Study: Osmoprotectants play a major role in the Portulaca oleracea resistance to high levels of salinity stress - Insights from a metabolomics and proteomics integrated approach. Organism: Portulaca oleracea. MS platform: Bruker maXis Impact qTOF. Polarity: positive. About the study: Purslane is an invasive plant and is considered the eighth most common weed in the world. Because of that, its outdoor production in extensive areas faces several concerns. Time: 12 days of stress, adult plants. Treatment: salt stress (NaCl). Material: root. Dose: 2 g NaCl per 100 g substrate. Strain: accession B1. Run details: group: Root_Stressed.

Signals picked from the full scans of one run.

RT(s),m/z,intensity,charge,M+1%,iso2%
142,377.325,8.3e2,-,-,-
143,373.934,9.3e2,-,-,-
143,331.261,1.5e3,-,-,-
143,837.539,1.1e3,-,-,-
144,781.061,9.7e2,-,-,-
144,477.823,8.6e2,-,-,-
144,497.455,8.4e2,-,-,-
144,550.628,7.4e2,-,-,-
145,664.466,8.7e2,-,-,-
145,751.536,8.6e2,-,-,-
146,573.489,1.6e3,1,49,-
146,715.427,1.2e3,-,-,-
146,671.464,1.5e3,1,49,-
146,693.446,1.4e3,-,-,-
146,442.301,1.0e3,-,-,-
146,700.505,8.2e2,-,-,-
147,495.832,8.9e2,-,-,-
147,812.555,1.2e3,-,-,-
147,571.392,1.1e3,-,-,-
147,747.517,1.0e3,-,-,-
147,353.267,1.0e3,-,-,-
147,877.420,8.2e2,-,-,-
147,809.576,8.0e2,-,-,-
147,861.393,7.4e2,-,-,-
148,735.430,1.0e3,-,-,-
148,959.965,1.0e3,-,-,-
148,758.884,8.0e2,-,-,-
148,587.360,1.4e3,-,-,-
148,794.568,1.2e3,-,-,-
148,764.545,1.1e3,-,-,-
148,855.619,7.6e2,-,-,-
149,438.378,9.9e2,-,-,-
149,838.597,9.4e2,-,-,-
149,455.313,8.5e2,-,-,-
149,813.558,1.3e3,-,-,-
149,483.356,1.2e3,-,-,-
149,676.491,1.0e3,-,-,-
150,468.389,1.6e3,-,-,-
150,720.190,1.1e3,-,-,-
150,614.485,8.2e2,-,-,-
150,743.450,7.9e2,-,-,-
150,485.359,8.3e2,-,-,-
150,424.362,8.2e2,-,-,-
150,797.250,7.4e2,-,-,-
151,432.282,8.5e2,-,-,-
151,371.228,8.4e2,-,-,-
151,306.893,7.3e2,-,-,-
151,315.157,1.1e3,-,-,-
151,896.642,7.4e2,-,-,-
152,345.136,9.0e2,-,-,-
152,445.369,7.4e2,-,-,-
152,453.313,1.3e3,-,-,-
152,925.661,1.1e3,-,-,-
152,450.344,1.1e3,-,-,-
153,362.866,9.5e2,-,-,-
153,1222.992,9.5e2,-,-,-
153,466.317,9.1e2,-,-,-
153,492.836,7.7e2,-,-,-
154,339.345,1.3e3,-,-,-
154,366.374,1.2e3,-,-,-
154,701.438,1.2e3,1,59,-
154,378.898,7.6e2,-,-,-
154,681.494,8.8e2,-,-,-
154,308.194,8.3e2,-,-,-
154,471.796,7.4e2,-,-,-
155,505.853,1.3e3,-,-,-
155,287.110,1.0e3,-,-,-
155,354.285,9.2e2,-,-,-
155,467.346,8.9e2,-,-,-
155,300.896,8.2e2,-,-,-
155,983.702,7.9e2,-,-,-
155,430.911,8.0e2,-,-,-
156,717.570,1.5e3,-,-,-
156,440.870,1.0e3,-,-,-
156,371.229,9.6e2,-,-,-
156,453.336,1.2e3,-,-,-
156,438.371,1.1e3,-,-,-
156,810.574,1.1e3,-,-,-
157,716.522,7.8e2,-,-,-
157,413.378,7.7e2,-,-,-
157,415.379,1.6e3,-,-,-
158,377.327,7.3e2,-,-,-
158,681.490,9.6e2,-,-,-
158,811.536,9.5e2,-,-,-
158,340.259,9.3e2,-,-,-
158,828.559,7.6e2,-,-,-
159,1173.844,1.4e3,-,-,-
159,1187.813,8.9e2,-,-,-
159,739.201,7.5e2,-,-,-
159,561.414,9.5e2,-,-,-
159,837.547,8.8e2,-,-,-
159,984.206,7.7e2,-,-,-
160,717.364,8.3e2,-,-,-
160,453.784,7.5e2,-,-,-
160,987.692,1.5e3,1,61,-
160,604.390,9.3e2,-,-,-
160,397.270,8.9e2,-,-,-
160,1163.813,8.6e2,-,-,-
161,471.797,1.0e3,-,-,-
161,600.423,9.4e2,-,-,-
161,588.421,7.5e2,-,-,-
161,489.807,7.5e2,-,-,-
161,616.390,1.2e3,-,-,-
161,1521.969,9.8e2,-,-,-
161,1154.884,8.4e2,-,-,-
161,1176.815,8.3e2,-,-,-
162,653.400,1.5e3,1,51,-
162,733.389,1.4e3,-,-,-
162,722.513,1.0e3,-,-,-
162,675.489,9.6e2,-,-,-
162,575.430,9.6e2,-,-,-
162,372.319,9.5e2,-,-,-
162,359.317,9.2e2,-,-,-
162,1166.878,7.9e2,-,-,-
162,975.692,7.6e2,-,-,-
162,1131.806,8.3e2,-,-,-
163,1175.810,1.1e3,-,-,-
163,721.388,8.6e2,-,-,-
163,451.413,7.7e2,-,-,-
163,741.549,7.3e2,-,-,-
163,371.227,1.2e3,-,-,-
163,773.515,1.1e3,-,-,-
163,663.461,7.8e2,-,-,-
163,739.424,7.6e2,-,-,-
164,853.417,1.0e3,-,-,-
164,362.340,7.9e2,-,-,-
164,526.431,7.5e2,-,-,-
164,432.280,7.4e2,-,-,-
164,711.432,1.3e3,-,-,-
164,388.355,1.2e3,-,-,-
164,664.470,1.0e3,-,-,-
164,854.574,1.0e3,-,-,-
164,324.152,9.7e2,-,-,-
164,733.414,8.5e2,-,-,-
164,745.499,8.4e2,-,-,-
165,837.395,9.2e2,-,-,-
165,467.327,9.0e2,-,-,-
165,839.100,7.7e2,-,-,-
165,1013.226,7.5e2,-,-,-
165,438.377,1.4e3,-,-,-
165,740.541,1.2e3,-,-,-
165,381.409,1.0e3,-,-,-
165,360.322,1.0e3,-,-,-
165,1197.824,8.3e2,-,-,-
165,477.821,8.2e2,-,-,-
166,815.413,1.1e3,-,-,-
166,552.507,7.3e2,-,-,-
166,611.371,1.6e3,1,45,-
166,465.314,1.5e3,-,-,-
166,461.363,9.1e2,-,-,-
166,785.431,8.5e2,-,-,-
167,803.539,1.6e3,-,-,-
167,444.384,1.3e3,-,-,-
167,1216.752,1.2e3,-,-,-
167,818.513,1.0e3,-,-,-
167,838.597,8.8e2,-,-,-
167,312.298,8.0e2,-,-,-
167,742.539,1.6e3,-,-,-
167,623.031,1.1e3,-,-,-
167,926.165,9.0e2,-,-,-
167,315.155,8.9e2,-,-,-
168,1196.823,1.5e3,-,-,-
168,449.341,1.5e3,-,-,-
168,796.584,1.3e3,1,71,-
168,495.833,9.2e2,-,-,-
168,627.404,1.5e3,-,-,-
168,1215.748,1.4e3,-,-,-
168,1217.752,9.2e2,-,-,-
168,778.231,7.8e2,-,-,-
169,721.477,1.5e3,1,43,-
169,584.401,1.0e3,-,-,-
169,700.505,9.0e2,-,-,-
169,688.496,8.8e2,-,-,-
169,441.374,7.8e2,-,-,-
169,809.576,7.3e2,-,-,-
169,295.300,1.3e3,-,-,-
169,297.879,9.7e2,-,-,-
169,743.459,7.8e2,-,-,-
170,544.509,1.1e3,-,-,-
170,354.284,9.3e2,-,-,-
170,720.525,7.3e2,-,-,-
170,896.641,9.3e2,-,-,-
170,880.591,8.2e2,-,-,-
170,781.059,7.7e2,-,-,-
170,681.161,7.3e2,-,-,-
171,471.797,1.1e3,-,-,-
171,1146.825,1.2e3,-,-,-
171,308.194,9.6e2,-,-,-
171,467.352,9.3e2,-,-,-
171,424.363,8.9e2,-,-,-
171,743.543,8.9e2,-,-,-
171,687.496,8.4e2,-,-,-
172,601.519,1.2e3,-,-,-
172,523.865,1.1e3,-,-,-
172,897.142,9.8e2,-,-,-
172,549.407,7.9e2,-,-,-
172,547.490,8.4e2,-,-,-
173,615.495,1.5e3,-,-,-
173,559.528,1.3e3,-,-,-
173,768.558,1.1e3,-,-,-
